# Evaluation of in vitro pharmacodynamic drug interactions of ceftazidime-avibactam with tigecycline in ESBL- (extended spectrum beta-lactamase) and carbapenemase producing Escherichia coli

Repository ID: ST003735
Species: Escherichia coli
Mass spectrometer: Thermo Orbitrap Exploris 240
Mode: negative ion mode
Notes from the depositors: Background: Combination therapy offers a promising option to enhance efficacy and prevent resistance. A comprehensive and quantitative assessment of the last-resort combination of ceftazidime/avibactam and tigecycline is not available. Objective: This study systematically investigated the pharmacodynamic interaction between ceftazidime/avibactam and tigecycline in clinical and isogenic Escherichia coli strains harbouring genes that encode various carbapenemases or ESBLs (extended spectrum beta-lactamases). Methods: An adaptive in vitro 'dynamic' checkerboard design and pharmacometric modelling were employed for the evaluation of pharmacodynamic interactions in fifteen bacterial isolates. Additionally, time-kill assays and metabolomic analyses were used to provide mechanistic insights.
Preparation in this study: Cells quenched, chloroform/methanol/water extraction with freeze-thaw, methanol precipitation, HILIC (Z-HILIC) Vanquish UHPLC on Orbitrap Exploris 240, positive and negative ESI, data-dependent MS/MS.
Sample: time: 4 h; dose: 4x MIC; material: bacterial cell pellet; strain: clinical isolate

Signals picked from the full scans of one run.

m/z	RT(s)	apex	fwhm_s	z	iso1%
313.2023	52	3.8e5	2	-	-
259.1552	52	3.5e5	5	-	-
207.1391	52	2.8e5	4	-	-
763.5396	52	1.9e6	15	-	-
183.1392	52	1.6e6	4	-	-
241.1083	52	1.5e6	3	-	-
241.1811	52	1.5e6	3	-	-
249.1497	52	1.4e6	3	-	-
311.1865	52	1.4e6	3	-	-
83.0584	52	1.3e6	8	-	-
243.1968	52	1.3e6	3	-	-
79.9438	52	1.2e6	6	-	-
81.5011	52	1.1e6	6	-	-
236.0963	52	9.5e5	2	-	-
736.5109	52	8.3e5	5	-	-
106.0412	52	7.1e5	6	-	-
277.1447	52	6.9e5	2	-	-
666.4433	52	6.6e5	5	-	-
763.5131	52	5.6e5	8	-	-
82.8345	52	5.3e5	6	-	-
389.2916	52	5.0e5	7	-	-
81.6126	52	4.5e5	4	-	-
83.1699	52	4.2e5	6	-	-
80.0553	52	4.0e5	4	-	-
251.1290	52	3.9e5	6	-	-
85.9491	52	3.8e5	12	-	-
801.5648	52	3.4e5	5	-	-
235.1340	52	2.2e5	4	-	-
243.1240	52	2.2e5	2	-	-
77.0531	52	2.1e5	8	-	-
227.1655	53	1.7e6	2	-	-
169.1236	53	1.7e6	3	-	-
771.5180	53	7.3e5	6	-	-
229.1446	53	6.0e5	5	-	-
269.1396	53	5.7e5	8	-	-
229.1811	53	5.5e5	4	-	-
269.1761	53	4.7e5	2	-	-
236.1055	53	4.4e5	3	-	-
243.1603	53	4.2e5	5	-	-
84.6157	53	4.1e5	8	-	-
281.1760	53	4.1e5	4	-	-
215.1654	53	3.9e5	3	-	-
271.1918	53	3.3e5	5	-	-
255.1604	53	3.0e5	5	-	-
267.1604	53	3.0e5	4	-	-
285.2073	53	2.6e5	3	-	-
121.0296	53	2.0e5	8	-	-
213.1498	54	2.3e6	3	-	-
155.1080	54	2.0e6	3	-	-
209.1549	54	1.7e6	3	-	-
686.4760	54	1.5e6	11	1	45
634.4452	54	1.5e6	10	1	38
263.1291	54	1.0e6	3	-	-
201.1134	54	1.0e6	3	-	-
177.0923	54	7.1e5	3	-	-
199.1342	54	6.5e5	3	-	-
438.2633	54	5.8e5	3	-	-
275.1403	54	4.7e5	3	-	-
241.1447	54	4.7e5	4	-	-
259.1088	54	4.1e5	3	-	-
173.1184	54	4.1e5	3	-	-
185.1185	54	4.0e5	4	-	-
191.1079	54	3.3e5	4	-	-
219.1028	54	3.1e5	3	-	-
115.0766	54	2.6e5	14	-	-
492.3098	54	1.4e6	3	1	40
648.4606	54	1.2e6	10	-	-
732.5455	54	5.9e5	14	-	-
632.4290	54	4.4e5	7	-	-
415.3070	54	4.0e5	12	-	-
625.5046	54	2.6e5	19	-	-
420.7446	54	2.4e5	3	-	-
78.0572	55	1.2e6	4	-	-
653.5356	55	3.3e5	3	-	-
79.3905	55	2.7e5	4	-	-
678.4985	55	1.8e5	12	-	-
747.5614	55	1.6e5	7	-	-
651.5202	55	1.6e5	16	-	-
736.4879	55	1.2e5	9	-	-
721.5001	56	1.7e6	11	-	-
691.5122	56	1.3e6	14	1	28
76.4999	56	7.9e5	5	-	-
758.5608	56	1.7e5	13	-	-
658.4449	56	1.7e5	6	-	-
136.8918	56	1.3e5	4	-	-
81.1718	56	9.5e4	8	-	-
706.5188	56	9.4e4	10	-	-
677.4952	57	8.1e5	13	-	-
79.7260	57	1.9e5	7	-	-
82.5052	57	1.4e5	13	-	-
73.7207	57	1.1e5	10	-	-
663.4238	57	8.8e4	3	-	-
60.0174	57	1.9e6	2	-	-
83.0584	57	8.7e5	7	-	-
78.1687	57	4.4e5	13	-	-
702.4674	57	2.8e5	10	-	-
702.5392	57	2.0e5	11	-	-
704.4858	57	1.8e5	9	-	-
136.8631	57	1.4e5	4	-	-
718.5015	57	1.2e5	7	-	-
166.9838	57	1.1e5	9	-	-
79.6145	58	6.3e5	6	-	-
363.2034	58	1.0e5	4	-	-
652.5230	58	1.0e5	9	-	-
321.1555	58	7.9e4	6	-	-
79.3906	59	3.0e5	8	-	-
639.5206	59	2.8e5	13	-	-
187.1341	59	8.4e4	6	-	-
76.4999	59	8.2e5	4	-	-
73.6093	59	3.4e5	12	-	-
76.6114	59	2.7e5	9	-	-
298.0249	59	1.3e5	6	-	-
726.5073	59	1.3e5	5	-	-
175.6280	59	9.3e4	4	-	-
702.2557	59	9.1e4	6	2	85
78.2802	59	8.3e4	8	-	-
751.5298	59	7.7e4	4	-	-
676.4923	60	1.9e6	13	-	-
78.0572	60	1.5e6	9	-	-
756.5540	60	1.2e6	14	-	-
649.4639	60	4.0e5	9	1	26
84.6158	60	3.1e5	6	-	-
136.8632	60	1.9e5	6	-	-
243.1796	60	1.5e5	5	-	-
626.5078	60	1.3e5	13	-	-
102.0561	60	9.3e4	9	-	-
720.5325	60	8.3e4	8	-	-
254.1480	61	1.6e5	5	-	-
636.4509	61	1.3e5	11	-	-
704.4879	61	1.2e5	5	-	-
62.0215	61	1.0e5	5	-	-
134.0474	61	9.9e4	19	-	-
243.1714	61	1.6e5	7	-	-
416.3106	61	1.1e5	14	-	-
251.1484	61	8.0e4	4	-	-
175.6287	61	7.8e4	5	-	-
690.5067	62	2.2e6	14	-	-
757.5573	62	5.9e5	14	-	-
79.7261	62	2.0e5	6	-	-
81.1718	62	1.1e5	5	-	-
745.5585	62	1.9e5	11	-	-
845.6576	62	1.5e5	12	-	-
61.0200	62	9.2e4	3	-	-
429.3227	62	8.2e4	14	-	-
688.4532	63	1.0e5	6	-	-
390.2405	63	9.2e4	13	-	-
661.6872	63	8.2e4	4	-	-
667.5513	65	1.7e5	16	-	-
200.9995	65	9.9e4	6	-	-
665.5357	65	8.8e4	11	-	-
679.5511	67	1.2e5	13	1	40
61.0181	68	2.2e6	11	-	-
249.1358	68	2.1e5	25	-	-
61.9884	69	9.5e5	6	-	-
847.4423	69	8.3e4	7	-	-
833.4275	69	8.0e4	9	-	-
376.1650	69	9.0e4	8	-	-
134.8948	70	1.7e6	9	-	-
167.8368	70	7.7e5	3	-	-
141.0171	70	5.1e5	34	1	6
136.8918	70	4.9e5	9	-	-
134.8663	70	3.5e5	16	-	-
135.8949	70	1.9e5	9	-	-
132.8680	71	1.1e6	17	-	-
158.9393	71	9.2e4	13	-	-
624.5766	71	8.7e4	11	-	-
136.8634	71	2.9e5	14	-	-
156.9910	71	1.7e5	18	-	-
194.9060	71	1.3e5	11	-	-
157.1186	71	9.0e4	8	-	-
596.5455	71	8.0e4	11	-	-
111.0201	72	8.6e5	3	-	-
157.1272	72	1.2e5	8	-	-
127.0014	72	9.0e4	14	-	-
157.1192	72	1.7e5	4	-	-
167.8369	73	1.7e6	3	-	-
338.1977	73	1.1e5	7	-	-
165.0559	74	1.4e6	4	-	-
171.8320	74	6.0e5	6	-	-
173.8292	74	2.0e5	6	-	-
585.3431	74	1.4e5	18	-	-
235.1215	74	1.1e5	20	-	-
169.8338	74	1.4e6	6	-	-
111.0201	74	1.3e6	2	1	7
213.1498	74	6.2e5	8	1	14
352.2135	74	3.2e5	16	-	-
131.0364	74	1.9e5	5	-	-
167.8369	75	1.4e6	3	-	-
239.1263	75	2.2e5	4	-	-
180.9569	75	1.3e5	9	-	-
420.2510	75	7.6e4	9	-	-
363.1853	76	8.0e4	7	-	-
225.7960	76	3.0e5	17	-	-
255.1003	76	1.4e5	16	-	-
140.9863	76	1.3e5	13	-	-
154.9476	76	1.0e5	6	-	-
204.9349	76	9.6e4	16	-	-
158.8711	76	9.5e4	11	-	-
111.0201	77	2.3e6	12	1	4
691.5115	77	7.1e5	16	-	-
134.8650	77	6.5e5	16	-	-
100.9337	77	4.6e5	15	-	-
172.9581	77	3.2e5	8	-	-
130.9443	77	2.9e5	11	-	-
253.1115	77	2.7e5	6	-	-
196.9945	77	2.0e5	7	-	-
328.1689	77	1.2e5	8	-	-
434.7603	77	1.1e5	6	-	-
186.1137	77	1.1e5	7	-	-
353.2166	77	1.1e5	11	-	-
73.6093	77	1.0e5	4	-	-
758.5615	77	9.1e4	7	-	-
76.6114	77	7.6e4	4	-	-
675.4795	77	4.8e5	13	-	-
664.4830	77	4.7e5	13	1	20
648.4607	77	4.1e5	12	-	-
76.5000	77	3.3e5	5	-	-
125.9004	77	3.1e5	27	-	-
293.1799	77	2.5e5	5	-	-
78.1687	77	1.7e5	14	-	-
575.3718	77	1.7e5	9	2	63
582.8813	77	1.6e5	14	-	-
702.5475	77	1.3e5	3	-	-
555.3560	77	9.9e4	3	-	-
79.3906	77	9.5e4	4	-	-
713.4944	77	9.3e4	6	-	-
160.8682	77	8.9e4	4	-	-
381.2320	77	8.4e4	6	-	-
79.7260	77	7.7e4	4	-	-
249.1497	78	2.8e5	8	-	-
351.2214	78	2.3e5	10	-	-
635.4484	78	1.9e5	11	-	-
232.9248	78	1.7e5	6	-	-
672.9567	78	1.6e5	9	-	-
127.8974	78	8.9e4	14	-	-
312.2992	78	8.4e4	9	-	-
61.0182	79	2.0e6	7	-	-
319.2315	79	5.0e5	11	1	26
692.5139	79	2.0e5	12	-	-
313.0787	79	1.4e5	16	-	-
229.1559	79	1.2e5	12	-	-
337.2058	79	1.2e5	11	-	-
255.1967	79	1.2e5	15	-	-
701.9950	79	1.1e5	4	-	-
355.3224	79	1.0e5	5	-	-
166.9839	79	1.0e5	9	-	-
726.5075	79	9.1e4	7	-	-
271.1916	79	8.5e4	6	-	-
119.0171	79	5.4e5	16	-	-
166.0545	79	3.4e5	13	-	-
219.1028	79	2.8e5	7	-	-
686.9721	79	2.4e5	6	-	-
223.0285	79	1.9e5	13	-	-
142.0412	79	1.5e5	7	-	-
649.4640	79	1.5e5	11	-	-
191.0940	79	1.2e5	12	-	-
96.0092	79	1.2e5	9	-	-
685.9648	79	1.1e5	6	-	-
186.0787	80	1.2e6	8	-	-
130.0412	80	1.1e6	4	-	-
172.0631	80	1.1e6	7	-	-
118.0412	80	1.1e6	4	-	-
124.0518	80	8.9e5	4	-	-
82.0411	80	7.5e5	4	-	-
99.0201	80	6.6e5	3	-	-
173.0835	80	5.8e5	4	-	-
122.0361	80	5.4e5	3	-	-
114.9364	80	5.3e5	9	-	-
184.0630	80	5.2e5	3	-	-
82.0299	80	4.8e5	4	-	-
205.0732	80	4.4e5	4	-	-
105.0460	80	4.3e5	6	-	-
104.0256	80	4.2e5	6	-	-
97.0408	80	4.1e5	5	-	-
189.0784	80	3.8e5	4	-	-
123.0565	80	3.7e5	11	-	-
212.0944	80	3.6e5	4	-	-
96.0568	80	3.4e5	7	-	-
110.0361	80	3.4e5	3	-	-
162.0675	80	3.2e5	4	-	-
174.0786	80	2.8e5	7	-	-
227.1052	80	2.7e5	7	-	-
190.0736	80	2.5e5	4	-	-
214.0736	80	2.4e5	7	-	-
134.0599	80	2.4e5	7	-	-
229.0843	80	1.9e5	5	-	-
183.1392	80	1.9e5	8	-	-
204.0892	80	1.8e5	9	-	-
162.0787	80	1.8e5	8	-	-
156.0569	80	1.8e5	4	-	-
224.0944	80	1.8e5	6	-	-
228.0893	80	1.6e5	12	-	-
165.0783	80	1.6e5	14	-	-
147.0314	80	1.4e5	6	-	-
379.2528	80	1.3e5	9	-	-
254.1160	80	1.3e5	9	-	-
279.1112	80	1.3e5	5	-	-
310.7335	80	1.2e5	9	-	-
101.0245	80	1.1e5	15	-	-
178.0623	80	1.1e5	9	-	-
203.0940	80	1.1e5	9	-	-
74.0248	80	9.5e4	9	-	-
203.8691	80	9.0e4	11	-	-
298.0248	80	8.9e4	7	-	-
197.0834	80	8.2e4	8	-	-
132.0569	81	1.8e6	3	-	-
109.0408	81	1.6e6	4	-	-
157.0522	81	1.5e6	3	-	-
121.0521	81	1.5e6	3	-	-
171.0678	81	1.3e6	7	1	7
131.0365	81	1.3e6	3	-	-
213.0896	81	1.2e6	4	1	13
163.0627	81	1.2e6	4	-	-
225.0896	81	1.1e6	3	-	-
159.0678	81	1.1e6	4	-	-
120.0569	81	1.0e6	4	-	-
66.0098	81	7.7e5	8	-	-
200.0943	81	7.5e5	3	-	-
147.0678	81	7.4e5	4	-	-
134.0361	81	5.7e5	3	-	-
148.0518	81	5.6e5	4	-	-
175.0627	81	5.0e5	7	-	-
136.0518	81	4.9e5	6	-	-
239.1052	81	4.8e5	4	-	-
148.0630	81	4.7e5	3	-	-
108.0204	81	4.7e5	7	-	-
144.0569	81	4.0e5	6	-	-
687.4782	81	3.9e5	17	2	46
138.0674	81	3.9e5	5	-	-
240.1005	81	3.8e5	4	-	-
94.9807	81	3.8e5	12	-	-
134.0725	81	3.7e5	4	-	-
116.0255	81	3.6e5	6	-	-
196.9721	81	3.6e5	9	-	-
177.0784	81	3.6e5	4	-	-
150.0675	81	3.4e5	8	-	-
202.0736	81	3.4e5	5	-	-
185.0835	81	3.0e5	4	-	-
143.0365	81	2.7e5	5	-	-
226.0849	81	2.7e5	3	-	-
81.0459	81	2.6e5	4	-	-
216.0892	81	2.6e5	8	-	-
149.0470	81	2.5e5	7	-	-
135.0678	81	2.4e5	7	-	-
215.1052	81	2.1e5	4	-	-
473.2829	81	2.1e5	3	-	-
305.1271	81	1.9e5	6	-	-
230.1049	81	1.7e5	5	-	-
250.0848	81	1.7e5	4	-	-
291.1113	81	1.6e5	5	-	-
253.1209	81	1.6e5	6	-	-
165.0410	81	1.5e5	15	-	-
94.0411	81	1.4e5	4	-	-
136.9914	81	1.4e5	16	-	-
189.0895	81	1.2e5	6	-	-
222.0786	81	1.2e5	5	-	-
241.1206	81	1.2e5	8	-	-
214.1100	81	1.2e5	9	-	-
218.1049	81	1.0e5	9	-	-
276.1003	81	9.7e4	6	-	-
133.0409	81	9.3e4	4	-	-
215.1290	81	8.9e4	8	-	-
698.4761	81	8.8e4	10	-	-
314.1680	81	8.0e4	7	-	-
155.0019	81	1.9e6	19	-	-
95.0252	81	3.2e5	8	-	-
119.0364	81	2.0e5	7	-	-
137.0358	81	1.2e5	9	-	-
305.2158	82	1.1e6	14	-	-
83.0584	82	2.9e5	6	-	-
239.0598	82	2.6e5	18	-	-
239.0957	82	2.1e5	4	-	-
337.1847	82	2.0e5	11	-	-
225.1109	82	1.8e5	4	-	-
349.1691	82	1.2e5	3	-	-
313.2750	82	1.0e5	9	-	-
367.3587	82	7.8e4	4	-	-
313.1754	82	1.1e5	12	-	-
232.9780	82	9.8e4	7	-	-
155.1079	83	7.5e5	6	-	-
205.1599	83	2.2e5	27	-	-
164.0467	83	1.7e5	10	-	-
197.0582	83	1.5e5	4	-	-
201.0783	83	1.5e5	7	-	-
287.1865	83	1.2e5	5	-	-
163.0403	83	1.1e5	12	-	-
174.0423	83	1.1e5	4	-	-
315.2541	83	9.5e4	6	-	-
253.0845	83	9.4e4	6	-	-
199.0627	83	9.4e4	3	-	-
171.9579	83	8.0e4	9	-	-
291.2001	84	1.3e6	14	1	15
299.2593	84	3.8e5	9	1	24
327.2543	84	2.3e5	5	-	-
149.9449	84	2.3e5	7	-	-
306.2191	84	2.3e5	14	-	-
297.1707	84	1.3e5	6	-	-
269.1759	84	1.2e5	6	-	-
712.4918	84	1.1e5	13	-	-
103.9568	84	1.0e5	6	-	-
